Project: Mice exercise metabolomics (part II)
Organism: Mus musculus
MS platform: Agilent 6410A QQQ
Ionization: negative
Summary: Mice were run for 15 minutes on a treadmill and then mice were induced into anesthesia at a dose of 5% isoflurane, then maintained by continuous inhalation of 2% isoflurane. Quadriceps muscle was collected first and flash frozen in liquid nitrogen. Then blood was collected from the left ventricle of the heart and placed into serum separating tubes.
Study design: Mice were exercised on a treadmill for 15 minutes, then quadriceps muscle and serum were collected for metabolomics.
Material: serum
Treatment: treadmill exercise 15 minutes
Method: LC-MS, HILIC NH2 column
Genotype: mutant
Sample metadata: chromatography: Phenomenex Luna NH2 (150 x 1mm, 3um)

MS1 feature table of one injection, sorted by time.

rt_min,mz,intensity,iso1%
26.57,274.885,1.1e3,-
26.57,208.075,1.1e3,-
26.57,503.276,9.9e2,-
26.58,197.810,1.8e3,-
26.58,332.920,1.6e3,-
26.62,330.922,3.5e3,-
26.62,174.958,2.9e3,-
26.62,119.036,1.9e3,-
26.62,209.937,1.8e3,-
26.62,259.925,1.8e3,-
26.62,134.898,7.9e2,-
26.63,255.236,3.2e3,-
26.63,248.050,7.9e2,-
26.65,287.914,1.9e3,-
26.65,186.978,1.0e3,-
26.65,199.807,8.2e2,-
26.65,635.363,7.9e2,-
26.67,209.940,1.7e3,-
26.67,380.911,8.7e2,-
26.68,136.940,3.6e3,-
26.68,173.963,2.9e3,-
26.68,195.814,1.7e3,-
26.68,160.848,1.3e3,-
26.68,212.935,7.7e2,-
26.70,314.911,1.9e3,34
26.70,255.825,1.6e3,-
26.70,219.849,1.3e3,-
26.70,194.915,1.3e3,-
26.70,235.186,1.1e3,-
26.70,209.071,9.8e2,-
26.72,257.932,2.2e3,-
26.73,292.898,2.6e3,-
26.73,134.903,8.2e2,-
26.75,297.828,2.0e3,-
26.75,195.821,1.6e3,-
26.75,313.917,1.3e3,-
26.75,311.919,1.3e3,-
26.75,331.925,1.1e3,-
26.75,116.969,8.1e2,-
26.77,287.917,2.4e3,-
26.77,325.026,1.1e3,-
26.77,515.292,9.4e2,-
26.77,115.085,8.9e2,-
26.77,192.081,8.4e2,-
26.77,488.281,7.9e2,-
26.80,173.963,2.7e3,-
26.80,310.908,2.0e3,-
26.80,219.852,1.6e3,-
26.82,364.900,2.4e3,-
26.82,477.272,1.3e3,-
26.83,257.830,2.1e3,-
26.83,119.036,2.0e3,-
26.83,396.874,1.5e3,-
26.83,488.288,1.1e3,-
26.83,256.247,8.4e2,-
26.85,470.260,1.0e3,-
26.87,297.832,1.9e3,-
26.87,177.047,8.3e2,-
26.87,460.241,8.2e2,-
26.88,176.055,1.7e3,-
26.88,157.134,1.6e3,-
26.88,501.272,1.3e3,-
26.88,156.957,1.2e3,-
26.88,248.051,1.0e3,-
26.88,221.852,9.9e2,-
26.88,259.825,9.3e2,-
26.88,233.055,9.2e2,-
26.88,193.066,9.1e2,-
26.88,285.058,8.5e2,-
26.88,447.280,7.8e2,-
26.90,235.187,2.5e3,-
26.90,211.936,1.5e3,-
26.90,366.895,1.3e3,-
26.90,444.250,9.9e2,-
26.90,505.283,9.4e2,-
26.90,416.277,8.9e2,-
26.90,423.280,7.8e2,-
26.90,529.296,7.8e2,-
26.92,235.192,2.8e3,-
26.92,292.902,2.6e3,-
26.92,271.170,1.8e3,-
26.92,330.984,1.6e3,-
26.92,635.365,1.2e3,-
26.92,661.375,9.2e2,50
26.92,663.359,8.9e2,-
26.92,394.985,8.6e2,-
26.93,325.024,1.5e3,-
26.93,380.981,1.3e3,-
26.93,271.164,1.2e3,-
26.93,196.910,1.2e3,-
26.93,162.845,1.1e3,-
26.93,327.026,1.0e3,-
26.93,499.285,7.7e2,-
26.95,503.283,2.3e3,37
26.95,444.983,1.0e3,-
26.95,345.099,9.2e2,-
26.97,195.818,1.6e3,-
26.97,494.974,1.5e3,-
26.97,635.360,1.4e3,-
26.97,544.970,1.2e3,-
